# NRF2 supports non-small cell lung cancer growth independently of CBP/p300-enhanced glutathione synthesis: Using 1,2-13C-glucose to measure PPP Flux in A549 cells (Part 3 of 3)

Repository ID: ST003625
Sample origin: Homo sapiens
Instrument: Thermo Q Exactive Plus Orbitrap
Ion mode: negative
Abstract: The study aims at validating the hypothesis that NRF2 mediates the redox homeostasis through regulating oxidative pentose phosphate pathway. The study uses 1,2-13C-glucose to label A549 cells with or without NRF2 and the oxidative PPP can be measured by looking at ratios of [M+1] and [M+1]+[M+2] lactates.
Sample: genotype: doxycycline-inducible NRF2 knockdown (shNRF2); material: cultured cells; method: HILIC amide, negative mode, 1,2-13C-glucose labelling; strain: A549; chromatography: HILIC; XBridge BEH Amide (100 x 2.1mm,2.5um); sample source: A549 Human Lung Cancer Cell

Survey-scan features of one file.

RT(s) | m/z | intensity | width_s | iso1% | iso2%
57 | 374.245 | 6.4e5 | 3 | - | -
57 | 227.038 | 4.0e5 | 4 | - | -
58 | 123.901 | 3.5e6 | 4 | - | -
58 | 68.994 | 5.5e5 | 3 | - | -
58 | 125.096 | 4.4e5 | 2 | - | -
58 | 269.249 | 4.3e5 | 118 | - | -
58 | 281.249 | 3.9e5 | 64 | 27 | -
58 | 223.798 | 3.8e5 | 6 | - | -
58 | 269.131 | 3.8e5 | 4 | 20 | -
58 | 434.266 | 3.8e5 | 3 | - | -
58 | 91.938 | 3.7e5 | 8 | - | -
58 | 214.832 | 3.0e6 | 6 | - | -
58 | 312.731 | 8.6e5 | 3 | 10 | 81
58 | 171.138 | 5.0e5 | 88 | - | -
58 | 395.701 | 4.1e5 | 3 | - | -
58 | 212.834 | 2.7e6 | 6 | 4 | -
58 | 158.060 | 2.3e6 | 3 | 11 | -
58 | 305.763 | 9.9e5 | 3 | - | -
58 | 301.768 | 8.8e5 | 3 | - | -
58 | 105.954 | 7.9e5 | 6 | - | -
58 | 310.733 | 5.4e5 | 3 | - | -
58 | 392.699 | 4.1e5 | 3 | - | -
58 | 130.930 | 3.2e5 | 5 | - | -
58 | 337.236 | 3.0e5 | 3 | - | -
58 | 351.221 | 3.0e5 | 3 | - | -
58 | 394.696 | 2.8e5 | 3 | - | -
58 | 236.879 | 2.5e6 | 6 | 7 | 102
58 | 126.904 | 1.7e6 | 2 | - | -
58 | 303.766 | 1.4e6 | 3 | - | -
58 | 403.662 | 4.1e5 | 3 | - | -
58 | 180.871 | 3.7e5 | 6 | - | -
58 | 439.800 | 2.9e5 | 6 | - | -
58 | 214.144 | 2.8e5 | 3 | - | -
59 | 207.865 | 4.4e6 | 5 | - | -
59 | 147.946 | 2.9e6 | 6 | - | -
59 | 240.058 | 1.8e6 | 2 | 12 | 8
59 | 103.955 | 1.5e6 | 7 | - | -
59 | 241.056 | 1.5e6 | 2 | - | -
59 | 215.837 | 1.3e6 | 4 | - | -
59 | 216.830 | 1.2e6 | 5 | - | -
59 | 304.770 | 9.8e5 | 3 | - | -
59 | 306.769 | 8.9e5 | 3 | - | -
59 | 224.027 | 8.0e5 | 2 | - | -
59 | 383.733 | 7.7e5 | 4 | - | -
59 | 89.940 | 7.2e5 | 8 | - | -
59 | 217.836 | 6.7e5 | 4 | - | -
59 | 385.731 | 5.4e5 | 3 | - | -
59 | 327.810 | 4.9e5 | 4 | - | -
59 | 117.937 | 4.7e5 | 5 | - | -
59 | 401.664 | 3.8e5 | 3 | - | -
59 | 393.703 | 2.9e5 | 3 | - | -
59 | 294.800 | 4.7e6 | 4 | 4 | 45
59 | 292.802 | 3.3e6 | 4 | - | -
59 | 426.839 | 1.6e6 | 6 | 5 | 89
59 | 149.944 | 1.5e6 | 6 | - | -
59 | 213.022 | 1.1e6 | 4 | 12 | -
59 | 437.803 | 7.8e5 | 5 | - | -
59 | 240.875 | 5.7e5 | 5 | - | -
59 | 115.932 | 4.1e5 | 4 | - | -
59 | 381.735 | 3.7e5 | 4 | - | -
59 | 309.205 | 3.5e5 | 3 | - | -
59 | 249.844 | 3.2e5 | 5 | - | -
59 | 213.186 | 3.1e5 | 101 | - | -
59 | 247.844 | 2.9e5 | 6 | - | -
59 | 119.975 | 8.3e5 | 5 | - | -
59 | 178.873 | 4.2e5 | 6 | - | -
59 | 323.190 | 3.7e5 | 2 | - | -
59 | 325.812 | 3.4e5 | 5 | - | -
59 | 193.090 | 3.2e5 | 3 | - | -
59 | 218.828 | 3.0e5 | 3 | - | -
59 | 115.938 | 8.5e5 | 6 | - | -
59 | 241.217 | 3.8e5 | 90 | - | -
59 | 298.796 | 3.2e5 | 4 | - | -
59 | 133.991 | 3.0e5 | 5 | - | -
59 | 206.864 | 2.8e5 | 4 | - | -
60 | 207.012 | 4.9e5 | 3 | - | -
60 | 215.002 | 4.6e5 | 4 | - | -
60 | 199.170 | 4.4e5 | 107 | 21 | -
60 | 198.113 | 4.9e5 | 3 | - | -
60 | 91.029 | 4.3e5 | 95 | - | -
60 | 181.991 | 3.3e5 | 4 | - | -
60 | 239.077 | 3.0e5 | 89 | - | -
60 | 185.027 | 8.1e5 | 3 | - | -
61 | 127.000 | 1.1e6 | 14 | - | -
61 | 255.033 | 6.2e5 | 3 | 15 | -
61 | 128.996 | 4.8e5 | 4 | - | -
61 | 370.916 | 4.0e5 | 7 | - | -
61 | 144.044 | 3.2e5 | 4 | - | -
61 | 166.040 | 3.0e5 | 3 | - | -
61 | 165.040 | 3.2e6 | 2 | 4 | 7
61 | 225.062 | 8.1e5 | 2 | - | -
62 | 61.987 | 5.0e6 | 5 | - | -
62 | 82.953 | 1.3e6 | 2 | - | -
62 | 159.065 | 2.7e6 | 5 | 8 | -
62 | 137.023 | 5.1e5 | 3 | - | -
63 | 347.044 | 3.5e5 | 6 | 49 | -
63 | 124.990 | 2.3e6 | 1 | - | -
63 | 418.256 | 1.9e6 | 3 | 22 | -
63 | 415.282 | 1.8e6 | 3 | 21 | -
63 | 447.135 | 1.4e6 | 3 | 22 | -
63 | 248.080 | 9.7e5 | 3 | - | -
63 | 121.028 | 8.6e5 | 5 | 9 | -
63 | 391.237 | 5.9e5 | 3 | 23 | 34
63 | 401.078 | 5.0e5 | 8 | - | -
63 | 323.234 | 3.7e5 | 4 | 23 | -
63 | 153.981 | 1.6e6 | 2 | - | -
63 | 293.176 | 1.4e6 | 3 | 19 | -
63 | 242.150 | 1.1e6 | 2 | 10 | -
63 | 84.950 | 1.0e6 | 2 | - | -
64 | 174.022 | 1.1e6 | 3 | 8 | -
64 | 228.045 | 5.6e5 | 2 | - | -
64 | 148.906 | 5.1e5 | 2 | - | -
64 | 179.055 | 4.0e5 | 100 | - | -
64 | 157.123 | 2.6e6 | 3 | 10 | -
64 | 82.953 | 3.6e6 | 4 | - | -
64 | 124.990 | 3.1e6 | 2 | 3 | 5
64 | 84.950 | 1.3e6 | 2 | - | -
64 | 248.847 | 3.0e5 | 9 | - | -
64 | 116.927 | 4.0e6 | 7 | - | -
64 | 167.931 | 5.6e5 | 5 | - | -
64 | 180.033 | 3.2e5 | 3 | - | -
65 | 96.959 | 4.7e5 | 4 | - | -
65 | 562.363 | 2.8e5 | 2 | 24 | -
65 | 148.906 | 4.7e5 | 1 | - | -
66 | 143.070 | 5.1e5 | 6 | - | -
66 | 129.018 | 7.4e5 | 2 | - | -
66 | 97.039 | 4.1e5 | 3 | - | -
66 | 297.147 | 2.9e5 | 3 | - | -
67 | 231.943 | 3.9e5 | 2 | - | -
67 | 204.981 | 3.2e5 | 5 | - | -
67 | 209.949 | 3.0e5 | 2 | - | -
67 | 213.149 | 2.9e5 | 5 | - | -
67 | 401.266 | 4.9e6 | 3 | 20 | 3
67 | 134.894 | 1.5e6 | 2 | - | -
67 | 170.118 | 1.5e6 | 3 | 10 | -
67 | 291.041 | 4.9e5 | 4 | 20 | -
67 | 162.913 | 3.8e5 | 2 | - | -
67 | 130.938 | 3.1e5 | 3 | - | -
68 | 161.913 | 3.1e6 | 2 | - | -
68 | 134.894 | 1.7e6 | 1 | - | -
68 | 129.018 | 1.1e6 | 3 | 9 | -
68 | 128.941 | 1.0e6 | 4 | - | -
68 | 110.975 | 6.7e5 | 5 | - | -
68 | 248.894 | 4.8e5 | 2 | - | -
68 | 136.891 | 4.3e5 | 3 | - | -
68 | 200.129 | 4.0e5 | 3 | - | -
68 | 233.114 | 3.8e5 | 3 | - | -
68 | 115.920 | 3.5e5 | 2 | - | -
68 | 85.028 | 3.4e5 | 5 | - | -
68 | 115.003 | 2.5e6 | 4 | 9 | -
68 | 589.382 | 6.0e5 | 6 | 38 | -
68 | 71.013 | 5.4e5 | 5 | - | -
68 | 243.899 | 4.3e5 | 3 | - | -
68 | 319.126 | 4.1e5 | 2 | - | -
68 | 249.101 | 3.1e5 | 10 | - | -
68 | 353.049 | 1.5e6 | 3 | 22 | -
68 | 182.045 | 3.3e5 | 3 | - | -
68 | 560.876 | 1.0e6 | 8 | 7 | 45
68 | 406.256 | 8.7e5 | 2 | 22 | -
68 | 148.906 | 4.9e5 | 5 | - | -
68 | 403.282 | 2.9e5 | 2 | 43 | -
69 | 213.124 | 1.7e6 | 2 | 9 | -
69 | 239.032 | 3.8e5 | 3 | - | -
69 | 390.225 | 4.9e6 | 2 | 19 | 2
69 | 387.250 | 9.9e5 | 4 | 24 | -
69 | 748.529 | 3.4e5 | 2 | - | -
69 | 427.245 | 5.8e5 | 4 | 27 | -
70 | 437.803 | 7.2e5 | 6 | - | -
70 | 408.235 | 6.4e5 | 2 | 17 | -
70 | 572.392 | 4.5e5 | 2 | 42 | -
70 | 722.514 | 6.3e5 | 3 | 51 | 28
70 | 303.766 | 5.5e5 | 4 | - | -
70 | 349.251 | 3.0e5 | 2 | 24 | -
70 | 314.729 | 2.9e5 | 4 | - | -
70 | 63.931 | 2.8e5 | 2 | - | -
70 | 256.119 | 2.7e6 | 5 | 13 | -
70 | 346.872 | 1.3e6 | 8 | - | -
70 | 818.593 | 6.5e5 | 3 | 54 | 55
70 | 435.805 | 6.1e5 | 6 | - | -
70 | 150.920 | 5.8e5 | 5 | - | -
70 | 766.541 | 3.8e5 | 3 | 43 | -
70 | 301.768 | 3.3e5 | 6 | - | -
70 | 439.800 | 3.1e5 | 5 | - | -
70 | 305.763 | 3.0e5 | 6 | - | -
71 | 217.988 | 4.6e5 | 3 | - | -
71 | 106.040 | 3.2e5 | 3 | - | -
71 | 312.731 | 3.5e5 | 6 | - | -
71 | 447.283 | 1.3e6 | 2 | 22 | -
71 | 447.247 | 1.2e6 | 2 | 24 | -
71 | 348.870 | 9.8e5 | 7 | - | -
71 | 577.383 | 6.2e5 | 2 | 36 | -
71 | 376.209 | 4.5e5 | 3 | 20 | -
71 | 790.562 | 3.1e5 | 3 | 56 | -
71 | 168.102 | 3.0e5 | 2 | - | -
72 | 95.951 | 8.7e5 | 2 | - | -
72 | 418.220 | 1.2e6 | 2 | 20 | -
72 | 561.351 | 1.1e6 | 2 | 29 | -
72 | 200.049 | 9.7e5 | 2 | 13 | 7
72 | 112.954 | 5.1e5 | 2 | - | -
72 | 263.046 | 4.4e5 | 2 | - | -
